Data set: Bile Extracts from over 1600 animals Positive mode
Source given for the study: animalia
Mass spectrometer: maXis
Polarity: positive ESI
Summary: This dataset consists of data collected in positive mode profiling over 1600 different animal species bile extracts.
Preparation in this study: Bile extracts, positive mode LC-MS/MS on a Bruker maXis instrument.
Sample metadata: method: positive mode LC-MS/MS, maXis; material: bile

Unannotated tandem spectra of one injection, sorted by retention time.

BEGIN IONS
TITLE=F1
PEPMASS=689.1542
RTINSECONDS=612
167.0529 4
225.0437 4
226.9509 3
227.0362 2
239.0940 8
240.0974 3
241.0918 3
299.0550 4
300.0612 2
301.0507 4
355.0590 4
356.0723 2
357.0720 4
358.0604 2
359.0257 9
360.0286 7
361.0241 9
362.0204 5
429.0942 3
430.0853 3
431.0762 5
432.0878 3
617.5037 2
618.5164 3
685.4244 6
686.4370 11
687.4373 5
689.1545 100
END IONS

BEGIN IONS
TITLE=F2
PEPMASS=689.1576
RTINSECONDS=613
167.0552 6
168.0580 2
225.0444 5
226.9506 3
227.0358 2
239.0902 7
240.0957 7
241.0900 3
285.0152 3
300.0672 2
301.0630 2
355.0719 4
356.0696 3
357.0654 6
358.0702 2
359.0292 7
360.0316 6
361.0255 12
362.0316 3
430.0907 3
431.0736 5
432.0773 3
617.5138 2
618.5141 4
685.4385 8
686.4340 11
687.4396 5
689.1581 100
END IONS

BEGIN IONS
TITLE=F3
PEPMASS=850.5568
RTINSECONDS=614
146.9808 95
158.9635 17
164.9907 4
226.9538 21
265.2519 6
468.2559 5
577.4471 6
577.5129 17
578.5194 13
579.5209 6
581.4911 5
599.3566 6
599.4453 7
599.4980 43
600.3618 5
600.5085 21
601.5118 6
618.5145 4
643.5388 8
723.4883 57
724.4912 22
782.2421 6
782.2966 4
782.4183 4
782.5652 100
783.5686 48
784.4902 6
784.5679 9
END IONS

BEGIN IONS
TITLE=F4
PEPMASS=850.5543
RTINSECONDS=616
146.9800 100
158.9611 27
164.9915 12
216.9269 6
226.9500 37
239.2374 8
362.9205 5
468.2506 5
526.3444 5
577.5057 26
578.5192 14
579.5420 7
599.3917 7
599.4939 52
600.5038 18
601.3178 5
617.5082 8
643.5358 5
723.4875 45
724.4238 6
724.4899 17
725.5012 10
782.3732 6
782.4316 6
782.5570 100
783.5753 47
784.5864 21
848.6716 7
END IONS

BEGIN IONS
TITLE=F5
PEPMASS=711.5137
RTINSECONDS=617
200.9561 20
216.9258 11
218.9263 6
226.9445 11
244.9424 5
329.2109 6
336.8102 8
352.9063 5
643.4123 9
643.5200 100
644.4394 11
644.5098 35
645.5371 15
709.1295 7
END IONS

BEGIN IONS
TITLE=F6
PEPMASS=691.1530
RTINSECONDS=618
134.9724 3
158.9659 9
200.9466 3
206.1295 3
216.9219 24
224.9942 4
226.0287 5
226.9492 20
235.1670 3
240.0862 4
250.9567 3
352.8960 3
363.0360 4
364.0233 4
431.0826 3
625.3166 3
643.5340 3
686.4448 3
688.5387 4
689.0297 8
689.1621 100
689.4835 4
689.5572 4
691.1581 48
END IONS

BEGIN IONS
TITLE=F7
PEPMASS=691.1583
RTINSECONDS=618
158.9628 14
200.9515 7
216.9259 23
218.9082 7
226.0479 6
226.9187 7
226.9542 40
227.0575 8
228.1896 5
279.1617 5
282.9036 5
306.2597 6
311.1298 6
360.0382 7
361.0257 6
362.0186 6
362.9337 7
364.0228 8
416.9395 5
420.9974 5
431.0714 5
567.4744 6
687.4167 7
687.4468 8
689.0457 11
689.1582 100
689.5679 6
691.1614 63
END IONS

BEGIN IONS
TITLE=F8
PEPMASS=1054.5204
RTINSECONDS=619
146.9657 9
158.9642 13
226.9513 100
227.9543 6
230.9765 7
243.9279 7
336.9125 6
352.8704 6
355.0918 6
362.9306 13
363.9240 6
379.9130 6
420.9093 6
430.9081 9
450.8745 6
599.5044 8
599.5414 6
600.4945 6
647.8492 6
723.4480 12
723.4988 17
724.4963 14
782.4180 8
782.5585 96
783.5709 43
784.5732 13
785.5747 7
850.5681 7
END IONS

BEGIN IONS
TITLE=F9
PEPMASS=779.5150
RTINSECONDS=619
111.1139 3
146.9812 100
147.9830 4
158.9640 7
164.9924 5
200.9571 4
226.9487 10
227.9447 3
239.2376 4
265.2464 3
441.2558 3
467.2498 7
526.3082 3
577.4332 4
577.5217 29
578.4655 2
578.5276 8
599.3563 2
599.4991 59
600.4365 4
600.5068 14
643.5289 27
644.5082 8
645.5395 2
723.3465 3
723.4196 6
723.4933 41
724.4826 12
END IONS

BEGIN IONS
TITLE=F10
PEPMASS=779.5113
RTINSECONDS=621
109.1030 5
146.9815 100
147.9875 7
158.9652 6
164.9928 6
175.9730 3
184.0694 3
188.0093 3
216.9041 4
226.9496 9
239.2328 5
265.2637 4
304.9767 3
441.2407 3
467.2538 8
577.3545 3
577.4568 10
577.5228 32
578.5257 9
599.4965 53
600.5032 11
643.4163 4
643.5318 20
644.4080 3
644.5316 9
645.5583 4
723.4951 36
724.4984 12
END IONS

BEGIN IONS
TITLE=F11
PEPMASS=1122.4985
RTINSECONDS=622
146.9834 9
158.9628 12
192.9426 5
216.9247 7
226.9502 39
227.9570 8
294.9485 9
336.9401 6
352.8941 7
362.9384 25
410.0017 6
430.8977 7
599.4918 5
617.5090 5
643.5413 5
723.5141 14
724.5148 10
780.5328 11
782.4653 8
782.5717 100
783.5735 45
784.5880 13
785.6003 7
850.5592 23
851.5761 5
END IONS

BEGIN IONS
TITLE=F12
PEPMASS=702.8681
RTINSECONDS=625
158.8989 2
158.9641 33
164.0806 2
168.0540 3
200.9564 3
226.9525 100
227.0718 3
227.9583 5
294.9365 12
299.1346 3
311.0020 3
348.3119 3
362.9321 9
430.9147 5
465.0040 3
471.2693 2
569.4877 4
632.5351 5
END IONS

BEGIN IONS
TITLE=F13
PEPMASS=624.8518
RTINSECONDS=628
134.9881 5
158.9334 5
158.9624 20
200.9491 7
216.9240 17
226.9482 27
284.0309 4
286.9948 4
289.9383 4
294.9391 4
333.0558 4
338.3442 6
340.3519 4
352.8984 4
353.9482 6
415.9850 6
416.9825 4
433.9210 4
455.9850 6
475.9731 5
477.9925 8
540.0032 17
558.0173 7
583.3693 4
621.8606 5
621.9057 11
622.0258 100
623.0387 35
END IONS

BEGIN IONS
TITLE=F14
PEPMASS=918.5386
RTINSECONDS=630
146.9800 42
158.9567 12
164.9922 5
200.9524 6
216.9169 6
226.9192 10
226.9513 48
243.9407 7
244.9778 4
264.9286 4
311.0045 4
393.0049 4
514.9142 4
577.5135 17
578.5149 7
599.5050 29
600.4885 14
666.5141 4
723.4796 37
724.4558 9
724.5098 15
725.4922 6
782.3942 5
782.5701 100
783.4416 7
783.5732 52
784.5150 10
784.5950 9
END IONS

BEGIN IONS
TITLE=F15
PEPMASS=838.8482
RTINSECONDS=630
146.9840 4
158.9621 10
161.1293 2
184.0743 2
200.9575 4
216.9158 3
226.9511 100
227.9520 6
294.8811 2
294.9375 10
295.9323 2
296.0250 2
352.8714 2
362.8749 6
362.9229 11
430.8619 5
430.9024 5
432.9224 3
498.9083 5
505.2153 2
577.5162 2
599.5069 2
723.4599 3
723.5112 2
782.5760 3
836.5789 6
836.6612 25
END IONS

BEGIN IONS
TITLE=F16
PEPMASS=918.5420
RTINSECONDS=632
146.9797 49
158.9527 9
200.9520 6
216.9260 9
226.9084 6
226.9475 42
268.8740 6
270.9679 6
376.9294 6
465.2542 7
577.5138 22
578.5184 8
579.5212 7
599.4351 13
599.5017 41
600.4672 9
600.5156 22
601.4980 7
723.4894 58
724.5099 14
725.4931 11
782.3282 6
782.4607 14
782.5668 100
783.5740 44
784.5305 15
784.5841 13
785.5387 6
END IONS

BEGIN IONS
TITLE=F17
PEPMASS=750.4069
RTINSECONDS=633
134.9998 6
158.9624 7
200.9487 5
218.9207 3
226.9225 3
226.9506 10
244.9779 3
268.9376 3
270.9795 7
294.9304 4
311.8697 3
340.0126 4
616.5388 4
685.4333 4
693.3572 6
709.1326 4
709.2203 7
709.3757 100
710.3870 38
711.0766 3
711.3761 58
712.3851 23
713.3170 4
747.5614 3
747.6489 3
748.5032 3
748.5826 3
750.4045 8
END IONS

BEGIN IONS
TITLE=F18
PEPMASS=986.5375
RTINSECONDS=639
135.0009 6
146.9827 28
158.9669 7
226.9502 46
247.2359 9
270.9814 6
294.9345 6
325.2108 6
362.9337 6
378.9184 6
410.7299 6
430.9133 9
447.9129 6
577.5185 11
578.5167 7
599.5102 19
600.4796 6
601.4836 8
723.4548 14
723.4952 27
724.4875 18
782.3339 6
782.4614 15
782.5696 100
783.4443 17
783.5748 48
784.5691 23
785.6069 6
END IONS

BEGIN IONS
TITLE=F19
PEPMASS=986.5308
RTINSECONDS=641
146.9821 36
158.9626 11
165.0030 6
200.9537 6
226.9504 59
227.9573 9
239.2138 7
242.9351 6
294.9361 17
373.0369 7
430.9073 8
447.9120 6
550.9849 6
577.5146 15
599.4729 22
600.4928 16
723.3862 6
723.4932 32
724.4899 19
725.5177 7
781.5607 8
782.3967 9
782.5655 100
783.5675 74
783.7706 8
784.5499 21
850.5664 17
851.5383 6
END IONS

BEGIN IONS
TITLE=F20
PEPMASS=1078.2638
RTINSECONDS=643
146.9614 8
146.9890 5
158.9661 16
226.9500 40
270.9600 5
270.9785 9
294.9135 5
294.9406 5
356.0634 5
360.0296 5
362.9108 6
362.9377 6
420.8824 8
430.9169 8
431.9177 5
498.8868 8
566.8896 11
625.5006 5
751.5322 5
782.5653 11
783.5543 5
1078.2751 100
END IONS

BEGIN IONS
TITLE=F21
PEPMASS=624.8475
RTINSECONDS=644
120.9910 5
158.9666 7
200.9541 6
206.0168 4
216.9245 35
218.9217 6
226.9512 48
228.9474 6
245.9395 6
286.9805 8
290.9313 5
312.8777 5
314.9484 5
334.9364 5
340.3507 9
393.9717 8
394.9553 9
413.9748 8
416.9765 5
476.0007 5
477.9877 8
491.0279 5
540.0118 19
558.0136 4
621.8910 5
621.9448 10
622.0292 100
623.0334 32
END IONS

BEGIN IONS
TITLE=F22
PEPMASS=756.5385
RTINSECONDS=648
110.0751 3
124.9932 5
135.0106 4
146.9804 15
158.9688 6
164.9951 4
184.0266 4
184.0723 100
185.0891 3
200.9516 4
216.9380 3
226.9498 17
243.9438 4
280.9955 3
284.9919 5
551.4583 3
551.4952 4
573.4255 3
573.4903 9
574.4641 3
619.5120 9
620.5328 8
621.5762 3
697.4540 3
698.4662 3
699.4786 5
END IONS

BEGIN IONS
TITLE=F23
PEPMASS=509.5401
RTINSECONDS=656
127.0430 2
135.0140 2
158.9562 3
212.0298 2
214.2515 26
215.2337 2
215.2559 3
242.2842 47
243.2824 10
246.2379 2
256.2623 4
270.3123 21
271.3137 7
283.2295 2
283.2716 2
313.2369 2
509.5375 100
END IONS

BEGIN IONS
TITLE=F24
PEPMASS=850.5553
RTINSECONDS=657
146.9791 22
158.9621 3
165.0057 3
200.9555 3
226.9465 6
227.9473 3
244.9660 3
270.9928 3
294.9476 3
509.5426 4
511.0027 4
577.5313 6
582.9031 3
599.4987 14
600.4871 3
723.3870 4
723.4950 23
724.4999 9
782.3547 5
782.5694 100
782.6613 4
783.3914 4
783.4827 8
783.5729 47
784.4070 4
784.5042 4
784.5848 12
785.5541 3
END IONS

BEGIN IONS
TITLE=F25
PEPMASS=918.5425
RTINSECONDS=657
146.9835 10
158.9653 6
226.9524 21
270.9806 3
294.9520 5
299.0381 3
362.9348 5
404.8268 3
474.4664 3
599.3979 3
723.4951 14
724.4978 3
782.2361 3
782.3831 4
782.4713 16
782.5715 100
783.5793 46
784.5078 4
784.5771 17
850.4977 3
850.5472 7
850.6624 23
851.5646 5
851.6984 12
852.6328 3
852.6824 6
END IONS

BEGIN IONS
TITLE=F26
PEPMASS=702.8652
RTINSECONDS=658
158.9178 2
158.9640 25
200.9538 4
205.0787 2
226.8247 2
226.9519 100
229.0060 2
294.9358 10
298.9523 2
329.0056 2
362.9280 8
430.0158 2
430.9023 2
432.1671 2
END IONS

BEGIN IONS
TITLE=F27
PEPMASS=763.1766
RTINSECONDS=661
124.9981 3
158.9666 2
167.0567 2
184.0727 100
185.0773 6
216.9219 5
225.0436 2
226.0432 2
226.9472 8
239.0994 5
240.0863 3
270.9773 3
284.0372 2
299.0560 6
300.0679 2
301.0574 4
302.0738 2
344.9752 2
352.8906 3
355.0708 3
356.0691 3
357.0660 2
359.0157 3
361.0403 3
417.0286 3
420.8890 2
760.5989 2
763.1691 35
END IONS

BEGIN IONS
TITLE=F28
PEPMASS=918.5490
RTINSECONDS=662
146.9797 68
158.9601 13
161.0304 6
216.9184 6
226.9473 30
311.9003 5
362.9368 8
430.8679 7
443.9326 5
577.5039 12
578.5168 13
599.5003 34
600.4900 6
601.5018 6
723.4902 35
724.4142 5
724.4802 18
725.4908 5
782.2608 8
782.5660 100
783.5248 19
783.5812 35
784.5807 11
785.5444 6
850.6744 23
851.6096 7
851.6609 15
872.6090 6
END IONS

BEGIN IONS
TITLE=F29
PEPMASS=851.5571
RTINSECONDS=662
146.9807 69
158.9659 18
170.0613 5
200.9413 7
226.9518 43
231.0588 5
243.9460 6
311.0038 9
312.0526 6
362.8140 6
362.8796 8
362.9311 12
467.2704 8
577.5239 19
578.5269 15
599.3931 7
599.5060 58
600.4937 17
601.5006 16
723.3615 7
723.4158 9
723.5045 62
724.4969 38
782.4155 6
782.5719 100
783.5665 51
784.4963 8
784.5541 20
END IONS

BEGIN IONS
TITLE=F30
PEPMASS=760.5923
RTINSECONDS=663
146.9805 3
149.0387 2
158.9579 3
167.0542 3
184.0731 100
185.0759 5
216.9237 4
225.0420 6
226.9509 7
239.0681 2
239.0991 7
281.0487 2
285.0226 2
299.0588 15
300.0738 5
301.0511 3
344.9833 2
355.0711 3
357.0640 2
358.9878 3
359.0325 4
360.0290 4
361.0195 3
415.0212 3
416.0345 2
417.0273 2
429.0839 2
760.5919 2
END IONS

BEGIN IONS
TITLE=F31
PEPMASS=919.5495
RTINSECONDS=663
146.9390 8
146.9815 71
158.9583 7
200.9551 9
216.9166 11
226.8906 6
226.9511 40
362.9342 13
430.9288 9
442.8726 10
577.4362 7
577.5213 22
578.4896 10
579.5314 7
599.4069 8
599.4650 13
599.5135 46
600.4727 13
723.3756 7
723.4411 22
723.4996 46
724.4996 23
782.5756 100
783.5693 48
784.5654 13
850.6269 10
850.6841 19
851.6874 8
END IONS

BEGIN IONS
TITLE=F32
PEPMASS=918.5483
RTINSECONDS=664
146.9816 73
158.9637 26
164.9909 7
226.9363 39
294.9250 10
306.9020 9
355.0179 7
509.2418 6
577.4660 7
577.5175 17
578.5243 15
579.5275 7
599.4968 40
600.4877 16
647.0115 6
723.4884 47
724.5010 26
725.4941 8
781.5410 6
782.3315 8
782.5715 100
783.5660 52
784.5272 7
784.5830 23
850.6261 9
850.6785 24
851.6824 8
853.7433 7
END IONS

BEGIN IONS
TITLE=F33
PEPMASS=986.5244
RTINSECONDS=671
146.9794 42
158.9646 10
198.9636 5
226.9504 32
247.2380 5
270.9763 8
362.8737 5
362.9312 10
373.2210 5
430.9130 5
577.5172 10
599.5136 21
600.4994 11
648.9482 5
723.3654 5
723.5046 27
724.4944 9
782.4684 23
782.5594 100
783.5596 52
784.5600 19
785.5682 7
850.5576 7
850.6334 8
850.6858 6
851.6284 6
END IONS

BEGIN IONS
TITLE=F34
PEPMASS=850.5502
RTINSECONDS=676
146.9794 100
147.9797 6
158.9596 8
164.9889 11
188.0138 6
226.9492 28
270.9641 8
349.0357 5
440.9265 7
467.2551 7
513.0809 5
577.4921 15
578.5150 20
579.5157 8
599.4164 9
599.5021 57
600.5077 23
601.4982 7
723.3712 9
723.4857 60
724.4852 28
725.4960 15
781.5001 5
782.3793 8
782.5590 98
783.4442 5
783.5734 62
784.5586 26
END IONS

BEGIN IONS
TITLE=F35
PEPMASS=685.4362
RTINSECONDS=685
158.9592 5
162.0521 6
226.9491 27
228.0884 5
243.9409 7
275.0276 5
289.0143 5
359.9199 6
685.4301 100
END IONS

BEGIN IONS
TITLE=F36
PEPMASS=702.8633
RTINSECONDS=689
134.9973 1
158.9628 35
160.0321 2
226.9520 100
227.9251 3
227.9569 7
228.9540 5
292.9630 2
294.9382 8
362.9262 12
420.9130 2
430.9042 4
700.5458 1
END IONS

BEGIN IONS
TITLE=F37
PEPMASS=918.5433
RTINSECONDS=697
106.9628 5
146.9548 8
146.9825 75
158.9646 7
226.9529 42
294.8803 6
310.9990 5
362.9245 15
478.3327 5
510.2708 6
513.9556 5
526.3273 7
577.5221 7
578.5407 7
599.4022 5
599.4947 38
600.4735 11
600.5098 11
648.5092 5
723.3854 10
723.4950 49
724.4077 8
724.4944 24
725.4811 10
782.5678 100
783.5738 32
784.5739 12
785.5571 6
END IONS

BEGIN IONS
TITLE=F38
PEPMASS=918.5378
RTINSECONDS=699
120.9888 6
135.0013 9
146.9809 55
158.9613 16
164.9944 11
226.9486 21
270.9666 7
362.9309 8
509.0198 6
577.4554 6
577.5227 17
578.5311 9
599.4135 9
599.4932 28
600.5080 16
601.5148 6
723.3400 6
723.4271 14
723.4908 39
724.3391 6
724.4914 20
782.4460 6
782.5680 100
783.4705 11
783.5585 39
784.5210 10
784.5844 19
851.6755 7
END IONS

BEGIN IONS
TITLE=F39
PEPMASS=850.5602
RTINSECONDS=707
146.9563 8
146.9831 88
158.9623 8
167.0489 7
226.9555 25
227.9592 7
244.9958 6
306.8996 6
463.2190 6
467.2542 11
468.2535 6
475.8357 5
504.3503 5
577.4702 15
577.5281 26
578.5286 15
599.5015 68
600.5002 23
723.5020 56
724.4114 6
724.5187 23
782.2327 5
782.4093 6
782.5641 100
783.3913 5
783.5668 40
784.5400 22
784.5840 14
END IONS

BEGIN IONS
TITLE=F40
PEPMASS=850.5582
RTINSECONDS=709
109.1055 6
146.9823 74
147.9857 7
164.9940 16
226.9148 8
226.9481 17
270.9644 10
303.9891 6
430.9015 6
441.2329 6
467.2153 6
577.5110 22
578.4760 7
578.5139 9
598.4902 8
599.5044 41
600.4913 11
723.4862 62
724.4386 13
724.4935 15
725.5088 10
782.4197 8
782.5687 100
783.4450 7
783.5625 44
783.6298 6
784.5369 15
784.5783 18
END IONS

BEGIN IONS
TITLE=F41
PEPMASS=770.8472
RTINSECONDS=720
158.9603 21
175.0307 2
184.0729 4
200.9504 2
202.9936 2
226.9510 100
227.9551 5
235.0930 2
243.9478 2
294.8796 2
294.9342 10
296.9990 2
362.9260 14
363.9177 3
430.9102 11
431.9181 2
496.9941 2
498.9110 2
703.5243 1
END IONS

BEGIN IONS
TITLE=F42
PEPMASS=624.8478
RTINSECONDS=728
135.0035 4
158.9576 12
200.9511 11
204.9827 3
216.9192 21
226.9504 20
284.8161 3
289.9419 3
291.9120 4
413.9801 9
455.9950 7
475.9826 11
477.9903 6
478.9831 4
493.8734 3
539.9706 12
540.0106 12
540.3971 3
541.0366 4
558.0157 6
559.0151 4
621.8292 3
622.0309 100
622.9415 4
623.0310 19
END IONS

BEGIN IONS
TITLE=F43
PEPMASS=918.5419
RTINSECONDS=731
146.9522 5
146.9809 72
226.9510 19
430.9135 6
447.8989 4
467.2545 3
498.8777 4
558.8597 4
577.5157 20
578.5115 8
599.3674 4
599.4974 34
600.4946 12
601.4553 4
601.5061 4
723.3895 7
723.4853 54
724.4136 5
724.4868 18
725.4717 6
725.5190 6
782.3635 8
782.5681 100
783.4378 5
783.4855 11
783.5679 55
784.5855 15
850.5327 3
END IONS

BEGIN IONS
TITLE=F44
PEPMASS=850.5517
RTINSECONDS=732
146.9801 74
147.9823 2
158.9657 4
164.9919 6
184.0728 3
200.9518 2
226.9512 11
265.2402 3
362.8985 2
467.2498 4
526.3163 2
577.5176 20
578.4821 6
578.5142 7
599.4959 48
600.5038 23
601.5187 4
723.3697 5
723.4920 55
724.4962 20
725.4109 2
725.5004 7
782.3680 3
782.5649 100
783.3984 2
783.5631 46
784.5750 13
785.5853 3
END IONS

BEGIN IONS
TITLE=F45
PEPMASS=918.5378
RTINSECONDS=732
146.9809 63
147.9824 2
158.9619 4
164.9940 6
216.9194 3
226.9482 12
362.8955 3
430.9158 3
577.5190 15
578.4855 4
578.5174 4
599.3813 2
599.4997 37
600.4940 15
601.4905 3
721.4779 2
723.4909 35
724.4868 15
725.5073 5
726.4812 2
780.5420 3
782.3545 4
782.4045 6
782.5637 100
783.5673 40
784.4579 2
784.5661 13
785.5817 3
END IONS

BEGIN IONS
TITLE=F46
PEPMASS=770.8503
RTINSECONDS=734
146.9792 2
158.9637 15
184.0723 6
216.9261 1
226.9508 100
227.9516 4
294.9339 4
362.9261 18
430.9107 9
566.8856 1
END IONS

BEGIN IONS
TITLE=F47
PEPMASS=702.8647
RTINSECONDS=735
158.9627 26
226.9506 100
227.9081 1
227.9553 4
228.9537 1
294.9374 5
362.9247 13
430.9072 3
498.8969 1
END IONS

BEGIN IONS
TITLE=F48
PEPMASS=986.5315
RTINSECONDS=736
146.9805 25
158.9576 3
200.9476 3
226.9465 12
294.9341 3
362.9216 6
378.9254 2
444.8638 4
446.9111 3
500.3085 4
514.8802 3
577.4836 4
577.5270 8
599.4195 3
599.5020 18
600.5057 5
601.5055 3
723.4978 27
724.4871 10
782.3278 3
782.4436 12
782.5643 100
783.5678 47
784.4095 3
784.4604 3
784.5890 10
850.5468 5
851.5487 2
END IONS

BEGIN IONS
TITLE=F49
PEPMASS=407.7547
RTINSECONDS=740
124.9994 19
162.9901 8
163.0168 30
174.9823 8
181.0263 13
184.0493 10
184.0715 28
185.0096 13
189.0029 21
203.0001 8
203.0181 7
205.0131 7
240.1017 10
243.0598 7
255.0681 8
256.0013 11
264.2695 7
333.1455 13
335.1200 7
335.1618 23
336.1497 10
336.1725 10
337.1788 15
353.1790 25
354.1912 14
355.1891 100
356.1928 18
378.2151 7
END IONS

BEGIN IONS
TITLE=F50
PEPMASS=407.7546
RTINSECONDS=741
125.0013 8
130.9963 5
163.0149 42
174.9870 12
176.9831 6
181.0575 7
184.0738 15
185.0032 6
185.0335 6
189.0069 14
203.0242 8
205.0190 6
239.2388 6
240.0939 6
255.0675 8
284.2649 5
327.1613 14
333.1552 9
335.1674 35
336.1746 13
337.1806 24
351.1599 6
353.1746 22
354.1802 13
355.1933 100
356.1933 24
376.1723 8
378.2096 6
END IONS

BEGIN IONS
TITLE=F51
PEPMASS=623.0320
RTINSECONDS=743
247.9266 5
267.9431 5
269.9391 5
287.9491 8
289.9526 10
291.9388 7
292.9290 7
329.9476 8
331.9520 6
333.9417 7
351.9655 14
393.9708 22
394.9635 6
413.9733 20
415.9688 18
455.9911 16
457.9823 11
475.9868 22
477.9318 7
477.9851 44
478.9707 5
479.0011 5
539.9059 8
540.0073 100
541.0162 15
558.0127 43
559.0231 5
623.0325 88
END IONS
